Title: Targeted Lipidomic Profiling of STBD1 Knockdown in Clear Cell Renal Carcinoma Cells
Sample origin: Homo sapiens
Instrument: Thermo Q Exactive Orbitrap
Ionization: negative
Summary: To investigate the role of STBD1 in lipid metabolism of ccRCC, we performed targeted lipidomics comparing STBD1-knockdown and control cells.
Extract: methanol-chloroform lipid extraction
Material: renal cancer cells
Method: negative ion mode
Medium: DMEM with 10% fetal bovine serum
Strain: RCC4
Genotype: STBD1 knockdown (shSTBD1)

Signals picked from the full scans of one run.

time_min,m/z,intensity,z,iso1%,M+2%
0.03,205.835,1.9e4,-,-,-
0.04,489.751,2.3e4,-,-,-
0.04,241.144,1.9e4,-,-,-
0.04,208.040,1.7e4,-,-,-
0.04,308.770,2.8e4,-,-,-
0.04,299.961,2.7e4,-,-,-
0.04,244.884,2.3e4,-,-,-
0.04,253.837,2.1e4,-,-,-
0.04,677.686,1.7e4,-,-,-
0.04,227.092,1.5e4,-,-,-
0.07,370.839,1.0e5,-,-,-
0.07,365.905,3.8e4,-,-,-
0.07,278.853,2.9e4,-,-,-
0.07,392.820,2.6e4,-,-,-
0.07,241.181,2.6e4,-,-,-
0.07,207.832,2.5e4,-,-,-
0.07,807.622,2.4e4,-,-,-
0.07,202.939,2.1e4,-,-,-
0.07,310.865,1.9e4,-,-,-
0.09,308.857,4.8e4,-,-,-
0.09,222.913,3.2e4,-,-,-
0.09,297.836,2.8e4,-,-,-
0.09,464.803,2.6e4,-,-,-
0.09,692.694,2.3e4,-,-,-
0.09,455.787,2.1e4,-,-,-
0.09,227.165,2.0e4,-,-,-
0.09,255.160,1.9e4,-,-,-
0.09,741.635,1.9e4,-,-,-
0.09,237.930,1.8e4,-,-,-
0.09,294.880,1.7e4,-,-,-
0.09,359.870,1.7e4,-,-,-
0.12,241.899,1.3e5,-,-,-
0.12,216.877,8.6e4,-,-,-
0.12,315.254,2.8e4,-,-,-
0.12,232.858,2.3e4,-,-,-
0.15,505.801,2.5e4,-,-,-
0.15,524.775,2.2e4,-,-,-
0.15,243.899,1.9e4,-,-,-
0.15,267.748,1.9e4,-,-,-
0.15,236.105,1.8e4,-,-,-
0.15,446.768,1.7e4,-,-,-
0.15,337.877,1.7e4,-,-,-
0.15,390.821,1.6e4,-,-,-
0.15,349.867,1.5e4,-,-,-
0.15,255.197,1.5e4,-,-,-
0.15,265.877,1.4e4,-,-,-
0.18,294.179,1.6e4,-,-,-
0.18,520.778,1.6e4,-,-,-
0.20,411.881,3.1e4,-,-,-
0.20,248.985,2.4e4,-,-,-
0.20,608.809,2.3e4,-,-,-
0.20,591.761,1.9e4,-,-,-
0.20,462.879,1.8e4,-,-,-
0.20,233.154,1.6e4,-,-,-
0.20,446.096,1.6e4,-,-,-
0.20,220.766,1.5e4,-,-,-
0.20,243.124,1.3e4,-,-,-
0.23,206.789,3.9e4,-,-,-
0.23,233.808,3.1e4,-,-,-
0.23,204.791,2.2e4,-,-,-
0.23,208.786,2.0e4,-,-,-
0.23,511.818,1.8e4,-,-,-
0.23,208.973,1.7e4,-,-,-
0.23,384.862,1.3e4,-,-,-
0.26,542.822,1.7e4,-,-,-
0.26,456.862,1.7e4,-,-,-
0.26,371.901,1.5e4,-,-,-
0.26,445.833,1.3e4,-,-,-
0.26,524.849,1.3e4,-,-,-
0.26,225.113,1.2e4,-,-,-
0.28,219.845,8.7e4,-,-,-
0.28,221.842,6.1e4,-,-,-
0.28,265.851,3.0e4,-,-,-
0.28,267.848,1.8e4,-,-,-
0.28,213.873,1.6e4,-,-,-
0.28,512.167,1.5e4,-,-,-
0.28,393.894,1.3e4,-,-,-
0.31,219.891,3.8e4,-,-,-
0.31,221.888,3.5e4,-,-,-
0.31,251.787,3.0e4,-,-,-
0.31,249.789,1.9e4,-,-,-
0.31,396.891,1.7e4,-,-,-
0.34,353.927,8.7e4,-,-,-
0.34,206.824,2.8e4,-,-,-
0.36,329.846,1.5e5,1,14,70
0.36,343.898,9.9e4,1,22,66
0.36,243.953,9.0e4,-,-,-
0.36,363.956,4.3e4,-,-,-
0.36,229.901,1.5e4,-,-,-
0.39,339.875,6.8e4,-,-,-
0.39,235.827,6.2e4,-,-,-
0.39,365.764,4.3e4,-,-,-
0.39,355.924,3.0e4,-,-,-
0.39,465.909,2.8e4,-,-,-
0.39,327.851,2.6e4,-,-,-
0.39,251.822,2.3e4,-,-,-
0.39,357.834,2.2e4,-,-,-
0.39,261.851,2.1e4,-,-,-
0.39,295.736,1.9e4,-,-,-
0.39,348.899,1.6e4,-,-,-
